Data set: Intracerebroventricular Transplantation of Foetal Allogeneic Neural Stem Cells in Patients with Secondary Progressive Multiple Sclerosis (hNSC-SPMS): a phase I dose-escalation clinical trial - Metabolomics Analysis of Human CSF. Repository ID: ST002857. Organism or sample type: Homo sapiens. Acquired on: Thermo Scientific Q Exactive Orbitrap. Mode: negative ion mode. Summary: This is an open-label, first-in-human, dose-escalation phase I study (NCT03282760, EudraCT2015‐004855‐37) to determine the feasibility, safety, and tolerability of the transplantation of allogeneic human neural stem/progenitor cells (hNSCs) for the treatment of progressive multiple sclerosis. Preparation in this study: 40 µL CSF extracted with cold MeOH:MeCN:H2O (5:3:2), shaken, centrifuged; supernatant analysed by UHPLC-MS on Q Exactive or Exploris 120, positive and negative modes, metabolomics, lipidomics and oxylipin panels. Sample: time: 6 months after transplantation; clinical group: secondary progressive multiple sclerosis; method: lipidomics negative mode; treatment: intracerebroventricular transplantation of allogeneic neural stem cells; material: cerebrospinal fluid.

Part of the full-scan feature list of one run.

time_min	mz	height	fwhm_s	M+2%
3.82	194.1181	7.7e3	7	-
3.82	188.0823	7.0e3	2	-
3.82	220.1091	6.9e3	2	-
3.83	596.1218	1.3e4	11	-
3.83	906.6608	1.0e4	14	-
3.83	306.2007	8.7e3	8	-
3.83	202.0982	7.7e3	3	-
3.83	148.0506	7.5e3	7	-
3.84	215.1286	7.7e3	4	-
3.84	196.1087	7.2e3	3	-
3.84	716.6137	6.5e4	16	-
3.84	845.6376	1.4e4	14	-
3.84	139.0502	8.0e3	6	-
3.84	161.0711	7.8e3	4	-
3.84	223.1200	6.8e3	3	-
3.85	823.6470	1.2e4	13	-
3.86	143.0815	9.7e3	7	-
3.87	905.6589	1.6e4	15	-
3.87	221.0488	9.8e3	6	-
3.87	330.2918	9.4e3	8	-
3.87	226.1082	8.5e3	8	-
3.87	503.2028	7.8e3	9	-
3.88	360.0170	8.8e3	4	-
3.88	184.1337	7.9e3	10	-
3.88	239.1588	7.8e3	3	-
3.88	182.1179	7.5e3	5	-
3.89	168.9133	8.6e3	4	-
3.89	188.0823	7.3e3	3	-
3.90	279.1637	8.9e3	3	-
3.90	135.0552	8.4e3	4	-
3.90	175.0869	7.9e3	7	-
3.90	990.8380	7.2e3	3	-
3.91	821.6482	2.0e4	16	-
3.91	223.3758	1.5e4	8	-
3.91	222.6785	1.1e4	5	-
3.91	257.1760	8.5e3	4	-
3.91	418.1959	8.4e3	8	-
3.91	848.6673	1.6e4	19	-
3.91	292.0256	1.2e4	36	-
3.91	289.0325	7.1e3	3	-
3.92	206.0932	1.1e4	13	-
3.92	169.0862	9.5e3	29	-
3.92	236.9851	6.8e3	3	-
3.93	822.6505	1.2e4	15	-
3.93	253.1559	7.1e3	2	-
3.93	155.0704	6.8e3	4	-
3.93	228.1109	6.6e3	4	-
3.94	773.6347	2.5e4	18	-
3.94	646.1320	1.2e4	17	-
3.94	201.1128	9.8e3	6	-
3.94	286.2028	7.9e3	3	-
3.94	188.0923	7.2e3	3	-
3.94	173.0924	2.2e4	87	-
3.94	475.3824	1.1e4	2	-
3.94	502.2085	1.0e4	18	-
3.94	551.0329	9.3e3	20	-
3.94	455.2027	9.2e3	7	-
3.94	211.9289	7.8e3	7	-
3.95	191.9832	1.0e4	10	-
3.96	860.7105	1.7e4	21	-
3.96	237.0287	8.3e3	9	-
3.96	187.1333	8.2e3	2	-
3.96	220.1091	7.7e3	4	-
3.96	301.0241	9.5e3	23	-
3.96	195.9691	9.4e3	7	-
3.96	161.0711	8.7e3	3	-
3.98	279.1638	7.8e3	4	-
3.98	245.8950	7.0e3	4	-
3.98	859.7080	2.3e4	19	-
3.98	292.0617	1.4e4	56	-
3.98	194.1181	7.3e3	8	-
3.99	235.9790	9.7e3	7	-
3.99	184.1337	9.1e3	3	-
3.99	289.0328	8.3e3	3	-
3.99	191.8575	6.8e3	5	-
4.00	300.0442	1.1e4	16	-
4.00	371.1570	1.1e4	23	-
4.00	239.1588	1.1e4	4	-
4.00	1017.8572	9.3e3	11	-
4.00	497.1679	8.2e3	5	-
4.00	1266.1431	6.4e3	4	-
4.01	217.1190	1.8e4	65	-
4.01	205.0978	9.8e3	5	-
4.01	929.7678	9.7e3	9	-
4.01	535.4104	1.7e4	12	-
4.01	135.0552	8.1e3	7	-
4.01	455.2026	7.7e3	3	-
4.02	1073.8452	7.9e3	3	-
4.02	225.1857	7.3e3	7	-
4.03	253.1558	8.7e3	6	-
4.03	194.9811	7.3e3	4	-
4.03	275.0453	7.9e3	5	-
4.03	135.0440	6.8e3	4	-
4.04	159.1017	1.0e4	26	-
4.04	245.1061	1.0e4	11	-
4.05	231.1347	2.6e4	75	-
4.05	243.1351	9.4e3	9	-
4.06	126.0548	1.2e4	52	-
4.06	195.0770	1.0e4	25	-
4.06	213.1241	9.6e3	12	-
4.06	473.2185	8.5e3	14	-
4.06	229.1192	6.9e3	5	-
4.07	282.2521	9.6e3	10	-
4.07	272.1507	9.6e3	15	-
4.07	175.0968	7.9e3	7	-
4.07	199.0458	7.6e3	5	-
4.07	391.1921	8.1e3	12	-
4.07	485.0036	8.0e3	4	-
4.08	214.1083	9.0e3	16	-
4.08	257.1759	7.3e3	3	-
4.09	206.0932	1.1e4	14	-
4.09	187.1333	1.0e4	11	-
4.09	198.1243	9.7e3	17	-
4.09	475.3834	8.7e3	11	-
4.09	221.0488	7.7e3	2	-
4.10	191.0820	9.9e3	32	-
4.10	389.2899	9.0e3	4	-
4.11	161.0711	8.8e3	5	-
4.11	175.0869	8.3e3	6	-
4.11	171.0656	8.3e3	12	-
4.11	207.1386	8.3e3	4	-
4.11	200.1732	8.2e3	3	-
4.11	203.9903	7.5e3	4	-
4.12	991.8357	9.2e3	5	-
4.12	367.3585	7.9e3	3	-
4.12	175.1332	7.5e3	4	-
4.12	567.0067	7.4e3	3	-
4.12	643.5764	1.3e4	27	-
4.12	596.1019	1.1e4	12	-
4.12	524.1120	9.4e3	8	-
4.12	702.5436	9.3e3	11	-
4.12	155.0704	8.4e3	7	-
4.12	490.2535	7.9e3	4	-
4.12	220.0137	7.5e3	5	-
4.13	135.0552	9.7e3	6	-
4.13	247.0137	8.8e3	13	-
4.13	140.0818	8.7e3	5	-
4.13	147.0554	8.4e3	3	-
4.14	171.0767	1.1e4	64	-
4.14	259.1219	1.1e4	14	-
4.14	226.1082	1.1e4	17	-
4.14	125.0708	1.0e4	20	-
4.14	689.5805	9.9e3	5	-
4.14	139.0502	8.4e3	6	-
4.14	156.9800	8.1e3	3	-
4.14	294.1827	7.7e3	7	-
4.14	747.1370	7.3e3	6	-
4.14	240.1607	7.2e3	6	-
4.14	144.0656	2.9e4	87	-
4.14	479.2558	1.1e4	26	-
4.14	242.1398	9.5e3	22	-
4.14	330.9838	8.7e3	6	-
4.15	164.9628	1.2e4	44	-
4.15	203.0591	8.5e3	7	-
4.16	448.0648	1.0e4	8	-
4.16	143.0815	8.4e3	18	-
4.16	188.0823	8.1e3	6	-
4.16	204.1237	7.6e3	3	-
4.17	171.0655	8.8e3	14	-
4.17	954.8618	5.1e4	36	-
4.17	221.0488	8.9e3	4	-
4.17	282.2523	8.4e3	4	-
4.17	438.1772	7.5e3	5	-
4.19	255.1717	9.8e3	5	-
4.20	990.8379	1.2e4	14	-
4.20	222.6786	1.2e4	8	-
4.20	199.0458	1.1e4	9	-
4.20	1017.8566	1.1e4	14	-
4.20	197.1177	6.8e3	5	-
4.21	407.2658	4.7e4	78	-
4.21	266.1515	1.3e4	76	-
4.21	223.1085	1.0e4	15	-
4.21	253.1558	1.0e4	7	-
4.21	357.0143	9.6e3	6	-
4.21	197.9297	8.2e3	5	-
4.21	188.0922	7.9e3	4	-
4.21	207.1386	7.6e3	6	-
4.21	189.9790	3.1e4	66	-
4.21	159.0767	1.9e4	66	-
4.21	270.1464	1.1e4	33	-
4.21	219.1136	9.9e3	12	-
4.21	245.1508	9.4e3	27	-
4.21	125.0708	8.8e3	3	-
4.21	265.1558	8.4e3	3	-
4.22	182.0928	8.7e3	19	-
4.22	574.1101	8.2e3	4	-
4.23	361.9898	8.7e3	10	-
4.23	408.2682	1.4e4	71	-
4.24	286.0003	1.2e4	5	-
4.24	142.0862	7.9e3	6	-
4.25	956.8624	1.2e4	35	-
4.25	215.1286	1.1e4	8	-
4.25	596.1022	9.5e3	10	-
4.25	359.1503	9.4e3	4	-
4.25	240.1608	8.4e3	3	-
4.25	232.9648	2.1e4	47	-
4.25	243.1795	1.2e4	3	-
4.25	231.0904	1.1e4	21	-
4.25	300.0442	9.8e3	20	-
4.25	353.2005	6.9e3	6	-
